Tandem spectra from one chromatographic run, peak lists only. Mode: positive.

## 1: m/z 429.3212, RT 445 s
429.322:100 371.189:14 105.034:13 85.029:10 149.060:9 251.080:7 197.016:7 215.023:7 163.073:5 233.073:5 427.366:4 426.361:4 406.258:4 361.205:4

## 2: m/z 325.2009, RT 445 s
325.201:100 249.045:14 105.033:12 269.137:11 179.007:10 205.016:8 293.068:7 215.025:6 223.027:5 222.021:5 197.016:4 226.892:4

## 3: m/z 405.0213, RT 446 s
149.061:100 105.034:41 283.030:9 150.063:9 331.217:8 239.002:8 212.984:7 251.082:7 219.034:6 106.039:5 313.211:5 405.020:5 162.973:4 163.073:4

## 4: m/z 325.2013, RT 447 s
325.201:100 249.042:15 215.025:15 293.073:15 179.003:12 205.015:11 105.036:9 269.137:7 197.010:7 147.041:6 207.054:6 150.983:5 176.987:4 248.034:4

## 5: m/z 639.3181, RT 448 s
325.202:100 337.107:75 326.204:16 338.111:15 133.087:6 177.113:4 636.420:4 89.060:4 327.207:4 591.381:4

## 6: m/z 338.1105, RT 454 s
338.112:100 105.034:55 251.083:35 277.097:32 150.985:31 215.026:29 149.060:27 212.988:22 197.011:18 233.066:18 161.067:17 225.064:17 207.056:15 321.134:14

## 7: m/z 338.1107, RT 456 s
338.111:100 105.034:90 251.083:44 149.060:32 215.025:29 283.026:27 150.981:24 197.011:23 233.074:18 318.209:17 277.103:15

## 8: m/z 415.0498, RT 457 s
413.325:100 149.061:87 413.293:50 105.034:31 283.029:18 239.002:16 150.066:13 212.987:11 150.986:9 265.016:9 327.166:8 257.010:7 159.116:5 329.178:5

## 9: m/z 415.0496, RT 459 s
149.061:100 413.326:95 413.289:43 105.034:40 283.028:26 239.002:18 150.065:14 212.986:13 195.013:9 347.183:8 275.188:7 150.986:7 168.996:7 327.156:7

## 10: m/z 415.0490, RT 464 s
149.060:100 413.326:66 105.034:41 283.025:31 212.984:19 239.001:19 150.984:18 150.062:9 195.011:8 230.998:7 256.002:6 265.018:6 220.992:6 194.978:6

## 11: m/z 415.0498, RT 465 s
149.062:100 413.326:82 105.034:31 283.027:26 239.001:21 150.065:15 212.988:13 150.983:12 195.013:12 194.978:8 327.171:7 329.179:6 347.193:6 413.228:5

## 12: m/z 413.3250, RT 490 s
413.325:100 149.061:49 410.474:30 411.478:17 105.033:15 283.027:14 212.985:12 95.086:7 256.007:7 329.183:7 347.191:6 239.003:6 327.166:6 240.102:5

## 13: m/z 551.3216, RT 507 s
551.320:100 449.252:10 477.254:10 337.108:6 338.110:6 331.219:5 495.259:5 478.328:5 549.309:4 149.057:3 163.016:3 549.375:3 355.066:3 451.264:3

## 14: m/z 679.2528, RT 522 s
365.137:100 337.106:52 366.141:24 338.109:10

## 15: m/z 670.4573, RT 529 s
670.457:100 149.062:4 337.107:4 667.498:4 282.282:4 365.131:3 264.265:3 331.211:3 163.079:3

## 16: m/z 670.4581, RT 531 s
670.460:100 283.262:6 184.074:5 365.143:4 667.416:4 407.213:4 447.291:4

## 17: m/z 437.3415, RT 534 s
437.343:100 435.258:4 173.135:3 191.180:3 233.185:3 419.327:3 86.097:3

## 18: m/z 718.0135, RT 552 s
184.074:100 447.294:31 389.253:26 117.093:22 505.341:19 175.135:15 621.415:14 563.387:12 467.305:11 233.177:11 438.288:10 679.464:8 186.124:8 390.249:7

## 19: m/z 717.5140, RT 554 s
184.074:100 117.092:33 175.134:31 389.250:23 563.383:15 679.462:15 447.296:14 505.333:13 621.419:12 157.125:11 233.174:11 115.075:11 438.787:10 496.332:9

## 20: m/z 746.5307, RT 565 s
184.075:100 505.337:21 389.253:20 117.092:19 679.454:16 563.378:13 621.424:13 175.135:13 447.294:12 115.077:10 157.105:9 313.200:9 204.086:8 99.081:7

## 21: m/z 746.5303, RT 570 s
184.074:100 233.173:12 117.092:10 505.333:9 389.261:9 447.288:8 737.508:7 744.512:7 175.131:7 563.374:7 605.551:6 744.850:6 743.003:6 387.235:6

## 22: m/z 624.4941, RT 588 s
622.030:100 540.006:10 477.989:4 558.016:3

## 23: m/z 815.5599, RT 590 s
815.561:100 505.332:5 447.295:4 621.417:4 679.459:4 117.092:4 186.128:3 389.250:3 273.189:3 331.208:3 184.071:3 157.121:3 795.552:2 563.365:2

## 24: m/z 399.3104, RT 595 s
399.310:100 115.964:10

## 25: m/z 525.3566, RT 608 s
525.356:100 522.600:22 522.563:15 523.600:8 523.568:6

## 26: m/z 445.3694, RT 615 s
443.335:100 139.077:25 179.067:13 389.171:13 315.099:12 259.033:11 165.093:10 109.103:9 163.146:9 165.060:8 333.122:7 417.371:7 121.099:5

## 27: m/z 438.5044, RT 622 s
438.504:100 437.242:6

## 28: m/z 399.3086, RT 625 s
399.309:100 397.347:12 396.432:5 105.032:4 115.963:4 163.075:4 397.291:4 397.425:3

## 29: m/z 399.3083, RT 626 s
399.308:100 397.343:19 115.965:6 163.080:5 397.303:4

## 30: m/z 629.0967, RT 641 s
629.097:100 447.297:18 621.428:17 505.331:9 175.135:9 583.393:9 625.501:9 203.093:9 563.369:8 525.354:8 133.975:8 409.262:7

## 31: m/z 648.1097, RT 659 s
337.107:100 648.110:43 338.107:10 563.377:9 621.417:5 389.251:5 496.330:5 505.333:4 351.231:4 174.063:4 545.359:3

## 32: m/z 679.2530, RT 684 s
365.137:100 337.104:52 366.142:22 338.110:15 367.144:4

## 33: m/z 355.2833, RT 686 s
355.283:100 353.212:5

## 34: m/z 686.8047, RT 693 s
686.804:100 679.462:8 467.309:8 117.091:7 380.244:7 467.818:6 233.178:6 621.417:6 438.289:5 186.125:5 525.357:5 400.261:5 563.370:5

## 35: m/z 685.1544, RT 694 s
447.294:100 525.355:100 389.255:95 554.375:89 621.418:89 467.317:85 380.250:82 438.286:79 186.128:73 679.456:69 371.232:60 467.815:60 117.092:58

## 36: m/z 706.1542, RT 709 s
365.136:100 706.153:42 366.139:17 409.268:7 496.332:4 438.287:4 467.304:3 117.093:3 409.770:3 563.373:3 679.466:3 554.363:3

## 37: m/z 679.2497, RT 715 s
365.136:100 337.105:51 366.141:22 338.111:10 367.141:4

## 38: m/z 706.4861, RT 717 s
365.137:100 706.486:39 366.141:23 157.103:4 467.312:4 496.335:3

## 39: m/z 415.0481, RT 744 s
149.060:100 105.034:43 283.026:30 239.001:18 195.012:14 212.986:14 150.063:9 265.017:7 150.985:7 106.037:5 240.002:4 257.012:4 230.995:3 220.982:3

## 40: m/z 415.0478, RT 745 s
149.060:100 105.035:38 283.027:19 239.000:17 212.983:13 150.985:11 195.011:10 150.064:8 168.997:6 257.012:5 265.016:5 176.998:5 284.023:4 240.003:4

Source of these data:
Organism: Homo sapiens
Mass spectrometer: maXis
Preparation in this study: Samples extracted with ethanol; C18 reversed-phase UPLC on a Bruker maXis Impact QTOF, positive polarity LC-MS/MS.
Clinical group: healthy late preterm infant
Material: feces
Method: C18 RP-UPLC maXis Impact positive mode
Accession: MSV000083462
